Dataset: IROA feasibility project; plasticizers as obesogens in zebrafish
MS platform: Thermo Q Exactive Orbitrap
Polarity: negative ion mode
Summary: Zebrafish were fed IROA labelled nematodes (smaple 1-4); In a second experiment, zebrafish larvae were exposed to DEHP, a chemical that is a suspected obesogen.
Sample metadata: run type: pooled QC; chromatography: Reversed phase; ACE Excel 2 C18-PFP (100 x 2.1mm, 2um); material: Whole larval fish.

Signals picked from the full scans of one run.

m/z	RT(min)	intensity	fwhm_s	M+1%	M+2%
328.116	10.89	1.2e5	2	-	-
326.127	10.89	8.7e4	3	13	-
230.505	10.89	8.2e4	2	-	-
428.085	10.89	7.9e4	4	-	-
989.532	10.89	5.7e4	1	-	-
619.243	10.89	4.9e4	3	-	-
155.867	10.89	1.4e5	2	-	-
613.225	10.89	4.7e4	1	-	-
93.008	10.89	4.2e4	33	-	-
798.369	10.89	1.8e4	2	-	-
805.390	10.89	1.7e4	2	-	-
92.007	10.89	1.0e5	12	-	-
92.025	10.89	8.6e4	19	-	-
376.070	10.89	4.7e4	2	-	-
356.087	10.90	3.6e4	2	-	-
434.101	10.90	5.5e4	4	-	-
502.090	10.90	2.8e4	2	-	-
496.073	10.90	2.7e4	4	-	-
431.229	10.90	1.7e4	2	-	-
314.184	10.91	4.5e4	2	-	-
88.988	10.91	2.9e4	3	-	-
336.153	10.91	1.8e4	2	-	-
350.068	10.91	1.8e4	4	-	-
274.147	10.91	1.5e4	2	-	-
88.003	10.91	1.6e4	34	-	-
83.024	10.92	8.5e4	71	-	-
187.134	10.92	2.4e4	2	-	-
489.105	10.92	1.7e4	2	-	-
175.959	10.93	6.2e4	70	-	-
309.170	10.93	2.5e4	2	-	-
196.025	10.94	7.4e4	13	-	-
166.924	10.94	3.6e4	54	-	-
112.979	10.94	2.2e4	4	-	-
297.047	10.94	3.5e4	2	27	-
90.980	10.94	1.6e4	86	-	-
98.024	10.95	1.5e4	28	-	-
127.015	10.96	2.1e4	189	-	-
397.221	10.96	1.3e5	2	20	2
365.210	10.96	2.6e4	2	22	31
465.209	10.96	2.0e4	3	26	-
93.008	10.97	3.6e4	5	-	-
92.928	10.97	1.5e4	9	-	-
178.949	10.98	4.4e4	57	-	-
91.027	10.98	1.5e4	57	-	-
84.990	10.99	1.9e4	199	-	-
207.102	11.00	2.0e4	3	-	-
229.144	11.01	1.0e5	2	9	-
310.930	11.01	6.0e4	72	-	-
378.919	11.02	4.2e4	73	-	-
112.989	11.03	5.8e4	6	-	-
164.927	11.03	1.1e5	67	-	-
164.957	11.03	4.9e4	150	-	-
446.906	11.03	2.3e4	74	-	-
514.895	11.03	2.0e4	84	-	-
304.914	11.05	2.9e4	40	-	-
232.915	11.05	2.1e4	47	-	-
176.960	11.06	2.7e4	52	-	-
450.280	11.07	2.9e4	4	25	-
112.989	11.08	6.0e4	2	-	-
365.210	11.08	3.0e4	2	18	38
397.221	11.09	1.2e5	2	20	2
465.210	11.09	2.5e4	2	12	-
449.277	11.09	1.2e5	4	-	-
439.246	11.09	3.6e4	4	29	33
403.270	11.10	2.6e4	4	33	-
96.960	11.12	4.0e4	2	-	-
179.071	11.12	5.0e4	3	-	-
180.079	11.12	4.3e4	4	-	-
215.165	11.12	3.3e4	2	-	-
113.035	11.12	1.5e4	86	-	-
240.059	11.16	1.0e5	3	-	-
92.007	11.16	8.5e4	12	-	-
275.037	11.16	2.1e4	3	-	-
100.004	11.16	2.1e4	96	-	-
90.998	11.16	2.1e4	1	-	-
223.028	11.17	6.8e4	3	-	-
241.055	11.17	6.3e4	3	16	-
285.065	11.17	4.1e4	3	17	6
356.132	11.18	8.0e4	2	17	-
139.999	11.19	3.6e4	2	-	-
128.959	11.19	2.0e4	182	-	-
197.990	11.19	1.9e4	6	-	-
281.002	11.20	3.4e4	7	-	-
237.075	11.21	8.1e4	3	12	-
125.097	11.21	5.4e4	3	5	-
197.021	11.21	3.9e4	8	-	-
211.134	11.22	3.4e4	3	15	-
93.008	11.22	3.7e4	22	-	-
91.030	11.22	1.8e4	23	-	-
297.992	11.22	1.5e4	7	-	-
92.007	11.26	8.4e4	8	-	-
92.928	11.27	1.9e4	43	-	-
227.129	11.28	8.9e4	3	13	-
96.960	11.28	3.7e4	11	-	-
112.979	11.30	2.2e4	21	-	-
356.132	11.30	7.8e4	2	16	-
199.097	11.30	3.9e4	4	-	-
424.120	11.31	1.5e4	2	-	-
112.989	11.32	6.2e4	15	-	-
187.134	11.33	2.8e4	3	8	-
188.951	11.34	4.8e4	5	5	72
185.118	11.36	1.8e4	3	-	-
112.998	11.37	6.2e4	5	-	-
96.960	11.37	3.5e4	11	-	-
152.035	11.38	2.2e4	4	-	-
329.233	11.40	6.0e4	3	22	-
221.082	11.43	2.4e4	3	-	-
92.007	11.44	8.3e4	9	-	-
315.181	11.45	2.4e4	2	27	-
155.108	11.48	2.3e4	3	-	-
294.985	11.51	1.8e4	6	-	-
248.980	11.52	5.1e4	6	-	-
183.103	11.52	2.1e4	2	-	-
243.160	11.52	1.1e5	2	14	-
82.971	11.52	1.5e4	73	-	-
88.988	11.53	1.9e4	2	-	-
211.134	11.53	2.5e4	3	-	-
221.118	11.55	2.2e4	3	-	-
582.882	11.55	1.5e4	44	-	-
92.025	11.56	8.8e4	43	-	-
331.248	11.56	2.9e4	3	20	-
90.998	11.58	2.6e4	21	-	-
343.225	11.59	3.4e4	3	17	-
112.979	11.60	2.3e4	15	-	-
112.998	11.61	6.5e4	17	-	-
207.102	11.64	2.1e4	3	11	-
252.100	11.64	1.6e4	2	-	-
92.007	11.65	8.1e4	18	-	-
251.092	11.65	4.6e4	3	-	-
90.981	11.65	1.6e4	126	-	-
365.210	11.66	1.9e4	4	28	45
113.016	11.66	1.7e4	66	-	-
397.221	11.66	9.6e4	4	21	3
253.144	11.66	4.1e4	2	21	-
237.113	11.66	2.7e4	3	10	-
465.209	11.66	1.7e4	4	16	-
223.134	11.69	3.7e4	3	21	-
331.249	11.71	3.2e4	3	23	-
93.008	11.73	3.6e4	20	-	-
112.998	11.73	5.6e4	2	-	-
96.960	11.75	3.8e4	53	-	-
90.998	11.77	2.1e4	9	-	-
311.186	11.78	8.5e4	3	21	-
193.087	11.79	7.5e4	2	15	-
92.928	11.82	1.7e4	14	-	-
313.165	11.82	2.7e4	2	19	-
253.181	11.82	2.6e4	2	18	-
325.202	11.83	3.0e4	2	24	-
88.988	11.83	1.7e4	1	-	-
236.141	11.84	1.6e4	2	-	-
237.150	11.84	2.3e4	2	10	-
241.145	11.86	1.5e4	3	-	-
207.139	11.87	8.2e4	2	13	-
93.008	11.87	3.7e4	12	-	-
91.030	11.87	2.1e4	34	-	-
112.989	11.88	6.4e4	14	-	-
277.181	11.88	1.6e4	2	-	-
201.992	11.88	5.5e4	4	9	35
291.160	11.89	1.5e4	2	-	-
331.248	11.90	3.4e4	3	25	-
92.007	11.91	7.7e4	2	-	-
307.156	11.91	3.1e4	3	20	-
90.999	11.91	2.2e4	6	-	-
100.961	11.92	2.0e4	55	-	-
305.081	11.93	2.2e4	3	20	-
117.019	11.94	3.0e4	3	-	-
218.986	11.95	1.5e4	4	-	-
368.975	11.96	5.3e4	3	11	-
273.207	12.00	1.6e4	2	-	-
92.007	12.01	9.2e4	5	-	-
183.103	12.01	2.7e4	3	-	-
377.159	12.01	2.4e4	2	23	-
112.989	12.01	5.9e4	2	-	-
253.144	12.01	1.8e4	3	-	-
201.150	12.01	1.5e4	3	-	-
83.024	12.02	6.7e4	48	2	-
257.176	12.02	4.6e4	2	14	-
412.966	12.03	5.4e4	3	8	-
168.989	12.03	1.5e4	4	-	-
90.999	12.03	2.2e4	9	-	-
93.008	12.03	3.9e4	47	-	-
231.932	12.03	2.2e4	239	-	-
411.323	12.04	1.6e4	3	-	-
191.108	12.07	1.6e4	2	-	-
166.051	12.07	1.5e4	4	-	-
279.160	12.08	3.6e4	2	16	-
211.134	12.10	1.7e4	3	-	-
177.092	12.11	3.8e4	3	-	-
92.007	12.11	8.0e4	6	-	-
236.141	12.11	7.3e4	3	14	-
112.989	12.12	5.7e4	6	-	-
429.151	12.12	4.4e4	3	19	-
220.146	12.12	3.4e4	2	-	-
351.133	12.12	2.8e4	2	20	40
497.139	12.12	1.5e4	2	-	-
236.105	12.12	7.6e4	2	15	-
221.154	12.12	6.7e4	2	17	-
329.153	12.12	4.0e4	2	21	32
112.979	12.12	2.2e4	11	-	-
273.207	12.12	4.1e4	3	17	-
